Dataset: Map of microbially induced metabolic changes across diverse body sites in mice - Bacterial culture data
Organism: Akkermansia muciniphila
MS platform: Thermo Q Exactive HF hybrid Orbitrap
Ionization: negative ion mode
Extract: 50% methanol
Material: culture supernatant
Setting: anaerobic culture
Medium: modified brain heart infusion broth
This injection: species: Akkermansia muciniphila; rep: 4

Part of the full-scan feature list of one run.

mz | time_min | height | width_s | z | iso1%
179.879 | 6.34 | 1.7e4 | 71 | - | -
194.891 | 6.34 | 1.4e4 | 34 | - | -
562.918 | 6.34 | 1.2e4 | 15 | - | -
249.032 | 6.34 | 1.2e4 | 5 | - | -
491.931 | 6.34 | 1.1e4 | 15 | - | -
423.944 | 6.34 | 1.1e4 | 9 | - | -
251.803 | 6.34 | 1.1e4 | 34 | - | -
220.965 | 6.34 | 1.0e4 | 24 | - | -
624.034 | 6.34 | 9.7e3 | 21 | - | -
532.863 | 6.34 | 9.2e3 | 13 | - | -
112.665 | 6.34 | 8.6e3 | 8 | - | -
344.217 | 6.34 | 7.4e3 | 4 | - | -
148.906 | 6.34 | 7.3e3 | 16 | - | -
664.869 | 6.34 | 7.2e3 | 12 | - | -
257.918 | 6.34 | 6.8e3 | 55 | - | -
317.051 | 6.34 | 6.8e3 | 17 | - | -
531.867 | 6.34 | 6.7e3 | 11 | - | -
182.873 | 6.35 | 4.5e4 | 8 | - | -
392.894 | 6.35 | 2.6e4 | 25 | - | -
112.996 | 6.35 | 1.9e4 | 3 | - | -
224.998 | 6.35 | 1.7e4 | 31 | - | -
235.119 | 6.35 | 1.3e4 | 5 | - | -
460.881 | 6.35 | 9.3e3 | 15 | - | -
113.307 | 6.35 | 8.6e3 | 22 | - | -
418.879 | 6.35 | 8.0e3 | 25 | - | -
325.905 | 6.35 | 7.7e3 | 20 | - | -
300.119 | 6.35 | 6.8e3 | 3 | - | -
192.066 | 6.35 | 6.4e3 | 98 | - | -
530.863 | 6.37 | 6.3e4 | 22 | - | -
354.007 | 6.37 | 6.1e4 | 5 | 1 | 13
330.898 | 6.37 | 1.4e4 | 28 | - | -
219.983 | 6.37 | 1.3e4 | 25 | - | -
625.244 | 6.37 | 1.1e4 | 7 | - | -
606.867 | 6.37 | 9.7e3 | 13 | - | -
409.309 | 6.37 | 8.5e3 | 24 | - | -
656.882 | 6.38 | 5.2e4 | 17 | - | -
279.108 | 6.38 | 4.7e4 | 5 | 1 | 10
620.843 | 6.38 | 3.1e4 | 23 | - | -
557.257 | 6.38 | 3.1e4 | 6 | 1 | 37
488.059 | 6.38 | 3.0e4 | 27 | - | -
333.924 | 6.38 | 2.3e4 | 24 | - | -
179.883 | 6.38 | 2.3e4 | 71 | - | -
331.001 | 6.38 | 2.1e4 | 7 | - | -
614.824 | 6.38 | 2.1e4 | 25 | - | -
146.908 | 6.38 | 1.7e4 | 12 | - | -
398.885 | 6.38 | 1.2e4 | 23 | - | -
464.876 | 6.38 | 1.1e4 | 19 | - | -
181.881 | 6.38 | 1.1e4 | 9 | - | -
180.928 | 6.38 | 9.3e3 | 13 | - | -
332.999 | 6.38 | 9.3e3 | 6 | - | -
463.880 | 6.38 | 9.1e3 | 13 | - | -
234.100 | 6.38 | 8.3e3 | 5 | - | -
266.937 | 6.38 | 7.9e3 | 17 | - | -
421.076 | 6.38 | 6.9e3 | 12 | - | -
178.836 | 6.38 | 6.4e3 | 5 | - | -
672.856 | 6.39 | 4.6e4 | 19 | 1 | 14
396.893 | 6.39 | 1.1e4 | 12 | - | -
422.937 | 6.39 | 9.2e3 | 7 | - | -
670.039 | 6.39 | 7.1e3 | 21 | - | -
724.870 | 6.40 | 2.5e4 | 13 | - | -
740.843 | 6.40 | 2.1e4 | 18 | - | -
602.052 | 6.40 | 1.4e4 | 24 | - | -
328.906 | 6.40 | 9.1e3 | 9 | - | -
156.066 | 6.40 | 6.6e3 | 97 | - | -
334.918 | 6.42 | 2.8e4 | 25 | - | -
369.176 | 6.42 | 2.5e4 | 5 | - | -
534.065 | 6.42 | 2.4e4 | 27 | - | -
256.919 | 6.42 | 2.1e4 | 36 | - | -
556.047 | 6.42 | 1.7e4 | 25 | - | -
360.972 | 6.42 | 1.5e4 | 22 | - | -
152.977 | 6.42 | 1.5e4 | 32 | - | -
181.877 | 6.42 | 9.4e3 | 21 | - | -
657.886 | 6.42 | 7.7e3 | 13 | - | -
636.817 | 6.42 | 7.6e3 | 25 | - | -
408.867 | 6.42 | 7.5e3 | 23 | - | -
248.812 | 6.42 | 6.9e3 | 18 | - | -
316.841 | 6.42 | 6.9e3 | 17 | - | -
333.937 | 6.42 | 6.8e3 | 15 | - | -
512.876 | 6.42 | 6.7e3 | 11 | - | -
484.868 | 6.43 | 5.2e4 | 24 | - | -
182.873 | 6.43 | 3.9e4 | 7 | - | -
151.996 | 6.43 | 3.1e4 | 37 | - | -
666.838 | 6.43 | 1.7e4 | 19 | - | -
334.925 | 6.43 | 9.6e3 | 20 | - | -
229.118 | 6.43 | 9.2e3 | 4 | - | -
540.819 | 6.43 | 9.0e3 | 33 | - | -
437.163 | 6.43 | 7.6e3 | 5 | - | -
327.902 | 6.43 | 7.4e3 | 28 | - | -
420.072 | 6.44 | 3.3e4 | 24 | - | -
546.837 | 6.44 | 2.7e4 | 28 | - | -
112.977 | 6.44 | 2.3e4 | 11 | - | -
112.993 | 6.44 | 2.3e4 | 11 | - | -
538.880 | 6.44 | 1.5e4 | 17 | - | -
550.039 | 6.44 | 1.2e4 | 23 | - | -
682.812 | 6.44 | 1.2e4 | 22 | - | -
551.281 | 6.44 | 9.8e3 | 6 | - | -
190.842 | 6.44 | 9.6e3 | 18 | - | -
428.960 | 6.44 | 8.4e3 | 27 | - | -
348.118 | 6.44 | 8.4e3 | 3 | - | -
248.887 | 6.44 | 8.3e3 | 5 | - | -
198.944 | 6.44 | 7.3e3 | 28 | - | -
630.798 | 6.44 | 6.5e3 | 5 | - | -
250.963 | 6.45 | 4.0e4 | 26 | - | -
299.918 | 6.45 | 3.4e4 | 36 | - | -
182.976 | 6.45 | 2.4e4 | 26 | - | -
435.892 | 6.45 | 1.0e4 | 28 | - | -
542.244 | 6.45 | 7.3e3 | 4 | - | -
123.911 | 6.46 | 2.3e4 | 5 | - | -
112.975 | 6.46 | 1.9e4 | 9 | - | -
400.086 | 6.46 | 1.5e4 | 33 | - | -
500.842 | 6.46 | 8.4e3 | 21 | - | -
112.964 | 6.47 | 3.3e4 | 5 | - | -
129.962 | 6.48 | 1.5e4 | 28 | - | -
165.902 | 6.48 | 9.6e3 | 17 | - | -
427.181 | 6.48 | 8.6e3 | 6 | - | -
306.156 | 6.49 | 9.7e3 | 3 | - | -
348.894 | 6.50 | 5.7e4 | 26 | - | -
552.856 | 6.50 | 4.1e4 | 26 | - | -
280.907 | 6.50 | 3.3e4 | 26 | - | -
367.905 | 6.50 | 2.0e4 | 29 | - | -
350.892 | 6.50 | 1.2e4 | 16 | - | -
625.333 | 6.50 | 1.2e4 | 12 | - | -
467.081 | 6.50 | 9.5e3 | 13 | - | -
486.867 | 6.50 | 8.8e3 | 25 | - | -
162.968 | 6.50 | 7.9e3 | 4 | - | -
562.811 | 6.50 | 7.0e3 | 13 | - | -
352.161 | 6.50 | 6.6e3 | 3 | - | -
416.881 | 6.52 | 5.0e4 | 26 | - | -
94.980 | 6.52 | 3.1e4 | 5 | - | -
300.191 | 6.52 | 2.9e4 | 11 | 1 | 17
123.911 | 6.52 | 2.6e4 | 7 | - | -
112.975 | 6.52 | 1.8e4 | 5 | - | -
112.665 | 6.52 | 8.7e3 | 13 | - | -
179.877 | 6.52 | 7.8e3 | 27 | - | -
297.069 | 6.53 | 5.6e4 | 5 | 1 | 12
365.056 | 6.53 | 2.1e4 | 5 | - | -
112.993 | 6.53 | 2.0e4 | 9 | - | -
279.134 | 6.53 | 2.0e4 | 4 | - | -
368.179 | 6.53 | 9.5e3 | 11 | - | -
501.031 | 6.53 | 6.9e3 | 4 | - | -
260.915 | 6.54 | 2.3e4 | 13 | - | -
112.977 | 6.54 | 1.9e4 | 6 | - | -
433.043 | 6.54 | 1.3e4 | 5 | - | -
327.133 | 6.54 | 1.1e4 | 5 | - | -
347.121 | 6.54 | 9.6e3 | 3 | - | -
568.829 | 6.54 | 8.6e3 | 11 | - | -
504.033 | 6.54 | 8.0e3 | 16 | - | -
130.963 | 6.54 | 7.9e3 | 27 | - | -
130.957 | 6.55 | 5.4e4 | 34 | - | -
426.837 | 6.55 | 6.9e3 | 35 | - | -
146.908 | 6.56 | 9.9e3 | 8 | - | -
179.055 | 6.57 | 2.1e4 | 9 | - | -
112.977 | 6.57 | 1.8e4 | 8 | - | -
100.933 | 6.57 | 1.1e4 | 7 | - | -
282.905 | 6.57 | 6.4e3 | 13 | - | -
112.995 | 6.58 | 1.8e4 | 13 | - | -
268.177 | 6.58 | 1.5e4 | 7 | - | -
432.855 | 6.58 | 6.6e3 | 15 | - | -
281.111 | 6.59 | 2.0e4 | 6 | 1 | 20
112.975 | 6.59 | 1.6e4 | 6 | - | -
349.098 | 6.59 | 1.0e4 | 5 | - | -
256.093 | 6.61 | 1.1e4 | 5 | - | -
182.874 | 6.62 | 2.8e4 | 5 | - | -
123.911 | 6.62 | 2.3e4 | 3 | - | -
397.244 | 6.62 | 9.6e3 | 9 | - | -
566.002 | 6.62 | 7.6e3 | 41 | - | -
352.085 | 6.63 | 2.9e4 | 33 | - | -
181.881 | 6.63 | 8.7e3 | 11 | - | -
397.097 | 6.64 | 9.3e3 | 4 | - | -
330.202 | 6.64 | 8.4e3 | 5 | - | -
247.111 | 6.65 | 2.8e4 | 5 | - | -
329.110 | 6.65 | 2.4e4 | 5 | - | -
332.107 | 6.65 | 8.2e3 | 10 | - | -
112.963 | 6.66 | 6.6e4 | 2 | - | -
482.051 | 6.66 | 2.0e4 | 33 | - | -
112.995 | 6.66 | 1.6e4 | 7 | - | -
315.098 | 6.66 | 1.1e4 | 4 | - | -
266.088 | 6.66 | 1.0e4 | 3 | - | -
414.064 | 6.67 | 2.7e4 | 20 | - | -
355.161 | 6.67 | 1.5e4 | 5 | - | -
98.906 | 6.67 | 1.3e4 | 16 | - | -
442.892 | 6.68 | 5.8e4 | 3 | - | -
316.873 | 6.68 | 5.2e4 | 3 | - | -
390.879 | 6.68 | 4.9e4 | 3 | - | -
384.860 | 6.68 | 4.7e4 | 3 | - | -
376.902 | 6.68 | 3.6e4 | 2 | - | -
458.866 | 6.68 | 3.1e4 | 2 | - | -
324.888 | 6.68 | 1.9e4 | 2 | - | -
526.853 | 6.68 | 1.7e4 | 3 | - | -
228.798 | 6.68 | 1.7e4 | 17 | - | -
452.847 | 6.68 | 1.6e4 | 2 | - | -
392.876 | 6.68 | 1.4e4 | 2 | - | -
338.865 | 6.68 | 1.2e4 | 2 | - | -
318.870 | 6.68 | 1.2e4 | 5 | - | -
386.857 | 6.68 | 1.2e4 | 2 | - | -
400.834 | 6.68 | 1.0e4 | 3 | - | -
92.911 | 6.69 | 3.9e4 | 2 | - | -
102.937 | 6.69 | 2.4e4 | 15 | - | -
372.818 | 6.69 | 1.8e4 | 2 | - | -
144.967 | 6.69 | 1.7e4 | 7 | - | -
250.883 | 6.69 | 1.5e4 | 5 | - | -
239.934 | 6.69 | 9.8e3 | 3 | - | -
134.914 | 6.69 | 7.5e3 | 4 | - | -
127.870 | 6.71 | 5.5e4 | 7 | - | -
253.826 | 6.71 | 5.3e4 | 6 | - | -
219.844 | 6.71 | 4.9e4 | 6 | - | -
120.927 | 6.71 | 4.1e4 | 11 | - | -
256.820 | 6.71 | 3.8e4 | 6 | - | -
92.920 | 6.71 | 2.6e4 | 6 | - | -
94.907 | 6.71 | 2.5e4 | 3 | - | -
203.843 | 6.71 | 2.1e4 | 6 | - | -
213.888 | 6.71 | 2.1e4 | 6 | - | -
178.904 | 6.71 | 1.9e4 | 7 | - | -
218.816 | 6.71 | 1.6e4 | 3 | - | -
215.885 | 6.71 | 1.5e4 | 3 | - | -
244.849 | 6.71 | 1.2e4 | 4 | - | -
186.917 | 6.71 | 1.1e4 | 18 | - | -
176.889 | 6.71 | 8.0e3 | 3 | - | -
92.944 | 6.72 | 6.7e4 | 2 | - | -
160.879 | 6.72 | 6.6e4 | 2 | - | -
164.838 | 6.72 | 6.2e4 | 3 | - | -
161.849 | 6.72 | 4.2e4 | 6 | - | -
258.817 | 6.72 | 3.2e4 | 6 | - | -
352.761 | 6.72 | 2.1e4 | 9 | - | -
398.693 | 6.72 | 2.0e4 | 6 | - | -
456.652 | 6.72 | 1.6e4 | 5 | - | -
199.856 | 6.72 | 1.5e4 | 6 | - | -
474.622 | 6.72 | 1.2e4 | 4 | - | -
476.620 | 6.72 | 1.1e4 | 6 | - | -
100.933 | 6.72 | 1.1e4 | 21 | - | -
379.035 | 6.72 | 1.1e4 | 4 | - | -
174.860 | 6.72 | 8.3e3 | 5 | - | -
380.030 | 6.73 | 6.6e4 | 9 | - | -
344.729 | 6.73 | 5.8e4 | 7 | - | -
224.818 | 6.73 | 5.2e4 | 6 | - | -
437.988 | 6.73 | 4.4e4 | 9 | - | -
400.690 | 6.73 | 4.2e4 | 6 | - | -
214.835 | 6.73 | 4.0e4 | 8 | - | -
402.687 | 6.73 | 3.9e4 | 7 | - | -
136.861 | 6.73 | 3.7e4 | 9 | - | -
288.768 | 6.73 | 3.7e4 | 7 | - | -
458.649 | 6.73 | 3.2e4 | 7 | - | -
138.906 | 6.73 | 3.1e4 | 15 | - | -
495.947 | 6.73 | 2.8e4 | 9 | - | -
462.643 | 6.73 | 2.5e4 | 6 | - | -
300.747 | 6.73 | 2.4e4 | 6 | - | -
576.563 | 6.73 | 2.4e4 | 7 | - | -
296.799 | 6.73 | 1.8e4 | 10 | - | -
112.897 | 6.73 | 1.7e4 | 6 | - | -
302.744 | 6.73 | 1.6e4 | 4 | - | -
298.750 | 6.73 | 1.5e4 | 6 | - | -
497.944 | 6.73 | 1.5e4 | 6 | - | -
553.905 | 6.73 | 1.5e4 | 7 | - | -
416.664 | 6.73 | 1.5e4 | 3 | - | -
382.027 | 6.73 | 1.5e4 | 6 | - | -
592.537 | 6.73 | 1.5e4 | 4 | - | -
336.713 | 6.73 | 1.4e4 | 6 | - | -
448.666 | 6.73 | 1.4e4 | 6 | - | -
522.598 | 6.73 | 1.4e4 | 6 | - | -
611.863 | 6.73 | 1.1e4 | 5 | - | -
634.521 | 6.73 | 1.0e4 | 5 | 1 | 56
394.007 | 6.73 | 9.7e3 | 7 | - | -
199.751 | 6.73 | 9.7e3 | 5 | - | -
396.004 | 6.73 | 8.7e3 | 5 | - | -
160.858 | 6.73 | 8.4e3 | 3 | - | -
120.928 | 6.73 | 7.6e3 | 13 | - | -
632.524 | 6.73 | 7.5e3 | 2 | - | -
80.975 | 6.74 | 6.5e4 | 8 | - | -
162.800 | 6.74 | 5.0e4 | 2 | - | -
442.675 | 6.74 | 4.9e4 | 7 | - | -
435.991 | 6.74 | 4.4e4 | 9 | - | -
112.896 | 6.74 | 4.1e4 | 8 | - | -
340.735 | 6.74 | 4.1e4 | 7 | - | -
228.812 | 6.74 | 4.0e4 | 7 | - | -
221.902 | 6.74 | 3.4e4 | 9 | - | -
518.604 | 6.74 | 2.8e4 | 7 | - | -
119.946 | 6.74 | 2.5e4 | 11 | - | -
170.854 | 6.74 | 2.2e4 | 6 | - | -
439.985 | 6.74 | 2.1e4 | 7 | - | -
166.836 | 6.74 | 2.0e4 | 6 | - | -
558.592 | 6.74 | 2.0e4 | 7 | - | -
299.972 | 6.74 | 1.8e4 | 8 | - | -
358.706 | 6.74 | 1.6e4 | 6 | - | -
310.000 | 6.74 | 1.5e4 | 6 | - | -
211.873 | 6.74 | 1.5e4 | 5 | - | -
164.797 | 6.74 | 1.5e4 | 6 | - | -
574.566 | 6.74 | 1.5e4 | 7 | - | -
222.794 | 6.74 | 1.4e4 | 6 | - | -
224.026 | 6.74 | 1.3e4 | 4 | - | -
360.703 | 6.74 | 1.3e4 | 6 | - | -
338.710 | 6.74 | 1.2e4 | 6 | - | -
177.912 | 6.74 | 1.2e4 | 6 | - | -
429.197 | 6.74 | 1.1e4 | 4 | - | -
356.709 | 6.74 | 1.1e4 | 2 | - | -
580.557 | 6.74 | 1.1e4 | 6 | - | -
162.852 | 6.74 | 1.1e4 | 7 | - | -
199.752 | 6.74 | 1.0e4 | 4 | - | -
177.859 | 6.74 | 9.3e3 | 6 | - | -
159.844 | 6.74 | 9.3e3 | 7 | - | -
499.202 | 6.75 | 3.2e4 | 4 | 1 | 30
156.877 | 6.75 | 2.7e4 | 7 | - | -
220.797 | 6.75 | 2.1e4 | 6 | - | -
562.586 | 6.75 | 1.7e4 | 7 | - | -
136.894 | 6.75 | 1.5e4 | 7 | - | -
454.701 | 6.75 | 1.5e4 | 9 | - | -
418.661 | 6.75 | 1.1e4 | 6 | - | -
514.610 | 6.75 | 9.9e3 | 6 | - | -
230.809 | 6.75 | 8.0e3 | 6 | - | -
177.844 | 6.75 | 7.8e3 | 4 | - | -
444.672 | 6.76 | 5.1e4 | 8 | - | -
294.802 | 6.76 | 4.5e4 | 10 | - | -
222.029 | 6.76 | 4.5e4 | 4 | - | -
446.669 | 6.76 | 4.3e4 | 6 | - | -
382.719 | 6.76 | 3.6e4 | 8 | - | -
289.943 | 6.76 | 3.6e4 | 8 | - | -
500.633 | 6.76 | 3.5e4 | 6 | - | -
504.627 | 6.76 | 3.3e4 | 7 | - | -
460.646 | 6.76 | 3.2e4 | 7 | - | -
300.045 | 6.76 | 2.8e4 | 7 | - | -
404.684 | 6.76 | 2.7e4 | 6 | - | -
346.726 | 6.76 | 2.6e4 | 6 | - | -
440.678 | 6.76 | 2.2e4 | 7 | - | -
218.800 | 6.76 | 1.8e4 | 7 | - | -
205.840 | 6.76 | 1.5e4 | 6 | - | -
390.708 | 6.76 | 1.4e4 | 6 | - | -
398.739 | 6.76 | 1.1e4 | 8 | - | -
260.815 | 6.76 | 1.1e4 | 6 | - | -
178.050 | 6.76 | 9.8e3 | 50 | - | -
348.723 | 6.76 | 8.6e3 | 4 | - | -
534.578 | 6.76 | 8.5e3 | 4 | - | -
170.855 | 6.76 | 8.3e3 | 4 | - | -
330.752 | 6.77 | 6.4e4 | 7 | - | -
388.711 | 6.77 | 4.2e4 | 7 | - | -
215.867 | 6.77 | 3.4e4 | 7 | - | -
163.846 | 6.77 | 3.0e4 | 6 | - | -
324.933 | 6.77 | 2.9e4 | 6 | - | -
217.864 | 6.77 | 2.2e4 | 7 | - | -
520.601 | 6.77 | 2.0e4 | 7 | - | -
138.860 | 6.77 | 1.8e4 | 8 | - | -
493.950 | 6.77 | 1.7e4 | 9 | - | -
564.583 | 6.77 | 1.6e4 | 4 | - | -
410.719 | 6.77 | 1.6e4 | 7 | - | -
350.764 | 6.77 | 1.4e4 | 8 | - | -
290.016 | 6.77 | 1.3e4 | 6 | - | -
211.830 | 6.77 | 1.2e4 | 6 | - | -
165.843 | 6.77 | 1.1e4 | 6 | - | -
147.045 | 6.77 | 1.1e4 | 4 | - | -
498.636 | 6.77 | 1.0e4 | 6 | - | -
456.698 | 6.77 | 9.7e3 | 6 | - | -
464.640 | 6.77 | 9.1e3 | 7 | - | -
238.841 | 6.77 | 8.7e3 | 6 | - | -
170.872 | 6.77 | 7.5e3 | 7 | - | -
336.787 | 6.78 | 5.6e4 | 9 | - | -
94.942 | 6.78 | 4.5e4 | 8 | - | -
502.630 | 6.78 | 4.3e4 | 7 | - | -
229.118 | 6.78 | 4.3e4 | 5 | - | -
334.790 | 6.78 | 4.0e4 | 9 | - | -
321.078 | 6.78 | 3.5e4 | 9 | - | -
322.935 | 6.78 | 3.1e4 | 6 | - | -
292.805 | 6.78 | 2.7e4 | 10 | - | -
102.976 | 6.78 | 2.6e4 | 9 | - | -
560.589 | 6.78 | 2.5e4 | 8 | - | -
394.745 | 6.78 | 2.5e4 | 9 | - | -
516.607 | 6.78 | 2.3e4 | 7 | - | -
274.791 | 6.78 | 2.1e4 | 7 | - | -
282.822 | 6.78 | 1.9e4 | 9 | - | -
92.920 | 6.78 | 1.9e4 | 4 | - | -
164.875 | 6.78 | 1.9e4 | 7 | - | -
332.749 | 6.78 | 1.8e4 | 6 | - | -
578.560 | 6.78 | 1.7e4 | 7 | - | -
354.758 | 6.78 | 1.5e4 | 9 | - | -
340.781 | 6.78 | 1.5e4 | 5 | - | -
83.025 | 6.78 | 1.4e4 | 14 | - | -
180.859 | 6.78 | 1.3e4 | 6 | - | -
468.677 | 6.78 | 1.3e4 | 6 | - | -
223.899 | 6.78 | 1.3e4 | 8 | - | -
141.967 | 6.78 | 1.1e4 | 10 | - | -
289.889 | 6.78 | 1.0e4 | 9 | - | -
412.716 | 6.78 | 9.9e3 | 8 | - | -
450.707 | 6.78 | 9.1e3 | 5 | - | -
92.922 | 6.78 | 9.0e3 | 5 | - | -
448.017 | 6.78 | 8.5e3 | 10 | - | -
178.858 | 6.78 | 7.9e3 | 7 | - | -
96.939 | 6.78 | 7.8e3 | 9 | - | -
226.766 | 6.78 | 6.5e3 | 10 | - | -
92.944 | 6.79 | 6.6e4 | 4 | - | -
338.784 | 6.79 | 4.7e4 | 9 | - | -
222.867 | 6.79 | 4.6e4 | 11 | - | -
82.972 | 6.79 | 2.6e4 | 4 | - | -
452.704 | 6.79 | 1.9e4 | 5 | - | -
291.940 | 6.79 | 1.9e4 | 7 | - | -
406.771 | 6.79 | 1.5e4 | 7 | - | -
506.624 | 6.79 | 1.5e4 | 6 | - | -
341.145 | 6.79 | 1.2e4 | 2 | - | -
187.842 | 6.79 | 1.1e4 | 2 | - | -
259.082 | 6.79 | 1.1e4 | 8 | - | -
555.902 | 6.79 | 1.1e4 | 6 | - | -
551.908 | 6.79 | 1.0e4 | 6 | - | -
346.742 | 6.79 | 9.2e3 | 5 | - | -
225.896 | 6.79 | 8.6e3 | 14 | - | -
